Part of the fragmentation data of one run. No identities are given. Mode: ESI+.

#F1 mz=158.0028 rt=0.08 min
55.9348 [0.05] / 72.9373 [0.01] / 78.9971 [0.10] / 84.9597 [0.02] / 88.9684 [0.02] / 90.9476 [0.01] / 97.0075 [0.41] / 106.9919 [0.47] / 107.9503 [0.01] / 111.9682 [0.01] / 112.1119 [0.02] / 125.0024 [1.00] / 125.9608 [0.01] / 128.9506 [0.07] / 135.9452 [0.03] / 146.9612 [0.04] / 153.9558 [0.02] / 158.0027 [0.02]

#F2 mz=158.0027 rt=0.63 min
55.9348 [0.05] / 56.9652 [0.02] / 70.0654 [0.01] / 78.9971 [0.09] / 84.9597 [0.02] / 86.0601 [0.01] / 86.0964 [0.01] / 88.9684 [0.01] / 95.0855 [0.01] / 97.0075 [0.41] / 98.0964 [0.02] / 106.9919 [0.48] / 111.9684 [0.01] / 112.0756 [0.02] / 112.1120 [0.11] / 125.0024 [1.00] / 125.9609 [0.01] / 128.9506 [0.05] / 135.9453 [0.03] / 140.1068 [0.02] / 146.9612 [0.03] / 148.0183 [0.01] / 153.9560 [0.01] / 158.0029 [0.02]

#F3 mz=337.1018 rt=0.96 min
84.0809 [0.03] / 84.9600 [0.03] / 89.0597 [0.03] / 133.0174 [0.12] / 151.0275 [0.04] / 163.0278 [0.03] / 177.0432 [0.21] / 195.0545 [0.03] / 203.0592 [0.05] / 205.8169 [0.03] / 207.0534 [0.03] / 221.0691 [0.20] / 233.0704 [0.03] / 247.0851 [0.10] / 265.0957 [0.07] / 286.9308 [0.04] / 290.8963 [0.45] / 291.0419 [0.03] / 291.0746 [1.00] / 291.8965 [0.04] / 292.0780 [0.04] / 296.9168 [0.08] / 308.9074 [0.48] / 309.9073 [0.11] / 314.8804 [0.09] / 314.9278 [0.18] / 318.9029 [0.09] / 337.1033 [0.75]

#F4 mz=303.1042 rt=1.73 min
84.9598 [0.01] / 144.1022 [0.01] / 221.0154 [0.06] / 231.0837 [0.18] / 239.0257 [0.10] / 257.0352 [0.01] / 259.0782 [0.05] / 303.1046 [1.00]

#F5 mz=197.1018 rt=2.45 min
72.0812 [0.01] / 84.9597 [0.02] / 89.0597 [0.04] / 103.0239 [0.02] / 109.0499 [0.01] / 131.0627 [0.09] / 136.0756 [0.02] / 144.0707 [0.03] / 147.0504 [0.02] / 150.0919 [0.01] / 153.0759 [0.08] / 156.9743 [0.08] / 161.0646 [0.02] / 165.0603 [0.01] / 166.0841 [0.01] / 168.1017 [0.01] / 174.0005 [0.01] / 174.9849 [1.00] / 175.0890 [0.13] / 176.0884 [0.01] / 179.9902 [0.05] / 191.0764 [0.03] / 197.1019 [0.11]

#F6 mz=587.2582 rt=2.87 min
56.9654 [0.02] / 100.9910 [0.02] / 119.0017 [0.04] / 145.0170 [0.03] / 163.0278 [0.17] / 181.0383 [0.03] / 189.0434 [0.13] / 207.0540 [0.29] / 231.0541 [0.02] / 233.0695 [0.48] / 234.0728 [0.02] / 251.0800 [0.24] / 259.0845 [0.05] / 277.0954 [0.42] / 278.0979 [0.02] / 303.1107 [0.08] / 321.1222 [0.12] / 347.1377 [0.07] / 365.1489 [0.06] / 391.1637 [0.03] / 409.1745 [0.03] / 453.2008 [0.03] / 497.2265 [0.08] / 541.2529 [1.00] / 542.2556 [0.12]

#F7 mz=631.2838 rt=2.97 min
56.9653 [0.03] / 100.9911 [0.03] / 119.0016 [0.07] / 145.0173 [0.06] / 163.0278 [0.36] / 181.0383 [0.06] / 189.0434 [0.25] / 207.0540 [0.58] / 225.0646 [0.02] / 231.0549 [0.02] / 233.0696 [0.89] / 234.0730 [0.03] / 251.0800 [0.46] / 259.0851 [0.10] / 277.0953 [0.69] / 278.0994 [0.04] / 303.1109 [0.11] / 321.1221 [0.28] / 347.1373 [0.10] / 365.1486 [0.12] / 391.1639 [0.09] / 409.1758 [0.05] / 435.1925 [0.02] / 453.2016 [0.04] / 497.2288 [0.04] / 541.2515 [0.10] / 585.2795 [1.00] / 586.2829 [0.14]

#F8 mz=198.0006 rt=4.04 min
56.9652 [0.02] / 57.0703 [0.02] / 69.0701 [0.02] / 81.0699 [0.02] / 84.0807 [0.02] / 84.9597 [0.04] / 86.0966 [0.02] / 95.0855 [0.04] / 97.0076 [0.05] / 97.0647 [0.02] / 98.9752 [0.02] / 106.9919 [0.16] / 109.1013 [0.02] / 116.9860 [0.02] / 125.0025 [0.38] / 134.9963 [0.03] / 137.0963 [0.02] / 139.1119 [0.03] / 156.9746 [0.07] / 158.0029 [0.19] / 170.1175 [0.03] / 174.9850 [1.00] / 175.0267 [0.03] / 175.9556 [0.02] / 175.9841 [0.02] / 176.0133 [0.10] / 179.9907 [0.04] / 198.0009 [0.38]

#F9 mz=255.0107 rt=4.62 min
56.9652 [0.06] / 57.0704 [0.07] / 69.0702 [0.04] / 81.0701 [0.05] / 84.0810 [0.04] / 84.9598 [0.55] / 87.0441 [0.04] / 93.0699 [0.04] / 95.0856 [0.04] / 102.9702 [0.10] / 107.0855 [0.05] / 110.0714 [0.03] / 127.0389 [0.04] / 149.1329 [0.04] / 158.0275 [0.04] / 158.9278 [0.29] / 176.9384 [0.40] / 186.9229 [0.14] / 194.9491 [0.12] / 195.1381 [0.04] / 204.9334 [0.48] / 213.9846 [0.05] / 214.9173 [0.14] / 222.9439 [0.21] / 231.9952 [0.48] / 232.9282 [1.00] / 250.0055 [0.33] / 250.9387 [0.53]

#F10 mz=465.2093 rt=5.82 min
69.0337 [0.02] / 81.0700 [0.01] / 89.0597 [0.01] / 91.0542 [0.01] / 105.0698 [0.01] / 133.1010 [0.03] / 151.1116 [0.02] / 171.1379 [0.03] / 211.1326 [0.02] / 227.2012 [0.01] / 271.1537 [0.02] / 365.1432 [0.04] / 383.1547 [0.04] / 385.2925 [1.00] / 386.2957 [0.10] / 401.1669 [0.31] / 402.1700 [0.04] / 418.1409 [0.01] / 419.1775 [0.78] / 420.1812 [0.09] / 424.1828 [0.04] / 437.1897 [0.08] / 438.1908 [0.01] / 442.1952 [0.10] / 443.1949 [0.01] / 460.2066 [0.04]

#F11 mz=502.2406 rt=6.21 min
89.0597 [0.02] / 133.0862 [0.01] / 379.1595 [0.08] / 397.1718 [0.14] / 398.1738 [0.01] / 415.1827 [1.00] / 416.1861 [0.09] / 433.1932 [0.59] / 434.1963 [0.05] / 438.1980 [0.04] / 451.2036 [0.05] / 456.2094 [0.04]

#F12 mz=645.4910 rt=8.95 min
59.0496 [0.05] / 77.0963 [0.03] / 89.0600 [0.05] / 227.2009 [0.06] / 645.4968 [1.00]

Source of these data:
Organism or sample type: Homo sapiens
MS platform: Q Exactive
Study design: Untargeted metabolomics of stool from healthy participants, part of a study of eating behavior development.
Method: C18 RP-UHPLC, Q Exactive, positive mode
Material: stool
Extract: ethanol-water (9:1)
Clinical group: healthy
Title: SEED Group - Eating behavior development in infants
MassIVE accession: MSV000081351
